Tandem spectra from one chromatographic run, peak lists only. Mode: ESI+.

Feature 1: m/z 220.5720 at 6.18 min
质荷比, 相对强度
89.0582, 18
105.0348, 100
106.0397, 26
123.1150, 19
142.0396, 33
143.9916, 21
145.1175, 17
150.0786, 19
165.0892, 19
178.0560, 20
179.0015, 64
179.0629, 18
179.0905, 16
185.0152, 21
199.0867, 17
204.9673, 23
209.0657, 56
210.0755, 40
211.0606, 27
215.0220, 20
218.0671, 65
218.1143, 23

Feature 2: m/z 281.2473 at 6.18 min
质荷比, 相对强度
91.0524, 53
123.0841, 51
143.1078, 78
161.0928, 47
163.0798, 48
165.0739, 50
167.1431, 60
171.1392, 66
175.1505, 51
179.1427, 100
180.1821, 46
183.1324, 50
189.1678, 56
194.9649, 49
207.1821, 56
224.1079, 49
230.0839, 48
242.9461, 63
259.1485, 59
261.0338, 49
272.9426, 68
281.2510, 82

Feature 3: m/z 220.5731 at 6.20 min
质荷比, 相对强度
97.0973, 14
105.0341, 100
110.9768, 15
132.9717, 14
145.0385, 14
148.9920, 14
153.9690, 20
160.9897, 33
161.0147, 16
161.0980, 15
161.9925, 13
162.1115, 14
178.9989, 57
191.0126, 24
197.0122, 40
198.0502, 17
209.0639, 90
210.1230, 17
213.0207, 18
215.0232, 49
218.0695, 34
219.0364, 16

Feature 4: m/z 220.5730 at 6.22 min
质荷比, 相对强度
105.0338, 100
106.0438, 18
130.0782, 22
134.0974, 15
146.0795, 21
160.9902, 38
161.9924, 15
163.0731, 18
164.0792, 16
178.9996, 33
180.0054, 16
180.0700, 22
182.9979, 19
189.0474, 23
197.0109, 61
200.0629, 23
200.9820, 17
209.0646, 76
210.0624, 18
215.0254, 22
216.0258, 16
218.0738, 33

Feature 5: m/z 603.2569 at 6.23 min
质荷比, 相对强度
110.0759, 8
114.1386, 8
163.0722, 9
229.0807, 7
261.1115, 31
262.1175, 8
265.2556, 7
266.1403, 9
278.9169, 8
320.1707, 9
354.9637, 9
365.1368, 100
365.2331, 11
366.1420, 43
367.1408, 13
368.3593, 8
422.2378, 10
449.3536, 8
524.3390, 7
562.6273, 9
579.6848, 9
600.8846, 9

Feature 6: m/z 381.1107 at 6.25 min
质荷比, 相对强度
153.1706, 40
154.0602, 44
162.0050, 40
184.0752, 38
195.1203, 36
223.0929, 33
247.0320, 33
261.9661, 37
262.0401, 42
266.9257, 34
277.2193, 46
280.2632, 37
281.1326, 37
284.2313, 34
290.0393, 35
338.3661, 31
341.2284, 27
344.7521, 30
349.6905, 36
360.2234, 32
363.3053, 27
381.1086, 100

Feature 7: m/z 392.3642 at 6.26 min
质荷比, 相对强度
109.1021, 12
147.1145, 14
177.1153, 14
181.0984, 14
203.1438, 13
209.1008, 12
209.2015, 12
254.0938, 16
266.1692, 14
301.1514, 11
305.3615, 12
314.1617, 11
345.1175, 12
346.0784, 13
349.3528, 21
350.3613, 12
351.1716, 13
362.1339, 12
363.2028, 13
375.3384, 27
390.2595, 13
392.3643, 100

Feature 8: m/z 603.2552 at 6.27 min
质荷比, 相对强度
203.1806, 7
205.9503, 6
225.1554, 6
237.8565, 7
249.1111, 6
251.7413, 6
261.1103, 18
262.1128, 11
263.1289, 9
313.8869, 7
323.2336, 6
337.2039, 7
365.0807, 6
365.1357, 100
365.1997, 7
366.1392, 16
381.1364, 6
383.1574, 6
518.3960, 6
553.7162, 6
569.1819, 6
600.3237, 8

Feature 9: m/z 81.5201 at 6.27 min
质荷比, 相对强度
79.0339, 44
79.1164, 100

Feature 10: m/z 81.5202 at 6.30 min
质荷比, 相对强度
79.0192, 100
79.5172, 22

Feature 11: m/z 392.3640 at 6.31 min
质荷比, 相对强度
165.1249, 14
179.0096, 12
183.1403, 9
188.0999, 10
195.1230, 10
227.2037, 10
241.1273, 10
256.9956, 13
273.0180, 9
310.1154, 13
334.2097, 8
349.3604, 9
351.1680, 10
353.1788, 9
365.1417, 8
369.1590, 10
375.3351, 14
376.3272, 10
377.1491, 10
377.3450, 10
378.8538, 8
392.3633, 100

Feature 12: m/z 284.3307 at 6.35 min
质荷比, 相对强度
78.0946, 1
97.0991, 1
121.1090, 2
125.0972, 2
149.1301, 2
160.9842, 1
176.9750, 1
176.9988, 1
181.0850, 2
185.1529, 1
191.1635, 1
193.1257, 1
198.8874, 2
201.1848, 1
212.1449, 1
247.0130, 1
255.7190, 2
257.1421, 1
262.3264, 1
263.1160, 1
272.0791, 1
284.3313, 100

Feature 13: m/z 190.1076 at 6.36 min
质荷比, 相对强度
87.0414, 25
97.0991, 32
130.0853, 100
131.0890, 21
133.1641, 18
139.0202, 39
140.0748, 32
144.9928, 21
155.1089, 38
164.0230, 31
167.9761, 19
168.0991, 37
169.0982, 42
171.0376, 20
173.0691, 34
173.1188, 28
190.1044, 54

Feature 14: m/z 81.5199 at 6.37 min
质荷比, 相对强度
75.0088, 87
79.0169, 100

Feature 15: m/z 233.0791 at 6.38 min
质荷比, 相对强度
86.0961, 10
105.0312, 19
112.0789, 8
130.0848, 6
133.9683, 7
149.0936, 8
160.0119, 11
160.9904, 32
163.0822, 5
172.0986, 17
173.1397, 10
175.0968, 6
181.0395, 7
197.0132, 7
197.0551, 7
209.0594, 15
210.0650, 13
211.9538, 8
215.0477, 8
218.0729, 26
223.9249, 7
233.0775, 100

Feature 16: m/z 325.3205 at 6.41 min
质荷比, 相对强度
93.0667, 32
117.0971, 40
125.0971, 38
135.0405, 34
147.0782, 24
151.1080, 28
170.0535, 42
171.1520, 26
182.0977, 23
183.0890, 24
189.0362, 27
219.1694, 24
250.1444, 36
260.9500, 24
262.0881, 28
265.0480, 24
291.0184, 29
305.1043, 32
310.3147, 23
322.0656, 24
323.3156, 35
325.3208, 100

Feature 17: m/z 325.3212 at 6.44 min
质荷比, 相对强度
149.0548, 12
161.0977, 9
163.1177, 13
164.0484, 12
180.1631, 11
197.0858, 14
217.1198, 15
218.0289, 9
226.8680, 15
237.0446, 10
267.1561, 13
267.2666, 11
285.2734, 35
300.0414, 15
303.0381, 17
303.1731, 14
307.1985, 11
307.2305, 14
308.2833, 14
311.1208, 12
320.0387, 12
325.3192, 100

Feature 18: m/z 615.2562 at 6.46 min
质荷比, 相对强度
124.0830, 18
166.9668, 11
199.1258, 11
205.0354, 11
218.8840, 11
249.1079, 11
267.1497, 10
272.2661, 13
284.0334, 11
337.1059, 100
338.1090, 38
368.4199, 15
369.3669, 14
375.2320, 11
425.0855, 11
443.1121, 11
445.2785, 11
459.2649, 11
489.3147, 12
533.3500, 11
545.7124, 14
571.2579, 11

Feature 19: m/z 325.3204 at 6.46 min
质荷比, 相对强度
85.1028, 17
98.1047, 16
114.0903, 18
127.0751, 14
129.0918, 18
160.9892, 17
164.9741, 14
176.0453, 17
189.1210, 16
196.9184, 18
221.1046, 16
239.1584, 19
254.8994, 16
266.0784, 16
285.2814, 15
288.3013, 25
295.1540, 15
305.1600, 14
308.1088, 20
308.3147, 14
309.2930, 14
325.3222, 100

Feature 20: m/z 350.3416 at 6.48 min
质荷比, 相对强度
97.1029, 14
105.0326, 10
109.1046, 16
137.1325, 9
151.0347, 11
152.1044, 8
212.0637, 9
215.0184, 11
227.2335, 10
239.0138, 9
256.0783, 8
259.1385, 8
261.1266, 9
263.2384, 9
281.3023, 10
303.3011, 9
321.3150, 11
333.3085, 13
335.1877, 8
347.7669, 8
348.1971, 8
350.3407, 100

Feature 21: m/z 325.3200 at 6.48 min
质荷比, 相对强度
81.0689, 13
85.1064, 28
125.1305, 18
149.1324, 12
155.0090, 15
166.8692, 12
167.1441, 14
172.1026, 19
202.1220, 12
212.0840, 12
213.1479, 19
241.9953, 15
267.2470, 12
270.2489, 13
275.1539, 11
277.1793, 15
282.3178, 16
284.3248, 17
285.2710, 12
290.2558, 11
321.1564, 11
325.3225, 100

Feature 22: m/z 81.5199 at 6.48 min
质荷比, 相对强度
79.2957, 100

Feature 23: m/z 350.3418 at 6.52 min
质荷比, 相对强度
107.0884, 13
111.1149, 15
123.1193, 11
135.1122, 12
136.9348, 11
149.1301, 12
161.1280, 12
210.8438, 13
215.1411, 11
219.2107, 21
240.1187, 19
240.2265, 11
287.0975, 12
288.1428, 13
290.1340, 11
308.7199, 11
313.2005, 14
321.3085, 16
322.3075, 12
332.1917, 16
333.3109, 15
350.3427, 100

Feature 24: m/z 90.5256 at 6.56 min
质荷比, 相对强度
81.5206, 100
87.5094, 84
88.0227, 99

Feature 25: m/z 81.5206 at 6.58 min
质荷比, 相对强度
78.7937, 15
79.0178, 100
79.3594, 48

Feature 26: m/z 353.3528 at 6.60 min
质荷比, 相对强度
125.1326, 17
130.0824, 17
135.0820, 19
152.1018, 13
167.1389, 15
212.0578, 16
235.0863, 17
241.2164, 15
255.0960, 22
264.2392, 13
269.2626, 13
287.1039, 13
289.1727, 13
313.2842, 16
317.1356, 20
322.2510, 21
331.3015, 27
335.2932, 14
336.2112, 16
351.2076, 13
351.3407, 29
353.3546, 100

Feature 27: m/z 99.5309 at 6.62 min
质荷比, 相对强度
88.0241, 82
98.0043, 74
99.5316, 100

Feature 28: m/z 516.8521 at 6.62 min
质荷比, 相对强度
89.0589, 52
102.0667, 65
133.0867, 91
178.0186, 50
180.0883, 53
210.1081, 57
221.0630, 56
227.2403, 50
252.1798, 53
254.1494, 77
276.1526, 49
298.1707, 55
310.2236, 48
414.7574, 60
417.2256, 50
417.2595, 88
438.9449, 51
467.1078, 54
506.3887, 100
508.3374, 70
509.3593, 53
515.3040, 50

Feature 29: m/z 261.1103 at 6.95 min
质荷比, 相对强度
82.0242, 11
143.9940, 12
174.1120, 11
178.9965, 10
183.1136, 6
184.1023, 6
195.1038, 9
196.2106, 9
197.0135, 6
203.0534, 7
209.1299, 11
211.0607, 10
213.0236, 11
218.9462, 9
219.9770, 12
227.8607, 13
244.0197, 13
261.1128, 100

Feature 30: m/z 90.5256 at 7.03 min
质荷比, 相对强度
79.0163, 24
88.0209, 100

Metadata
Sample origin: Homo sapiens
Instrument: maXis (Bruker Daltonics maXis series)
Preparation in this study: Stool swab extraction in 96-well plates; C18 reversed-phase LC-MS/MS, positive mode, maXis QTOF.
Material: human stool
Study: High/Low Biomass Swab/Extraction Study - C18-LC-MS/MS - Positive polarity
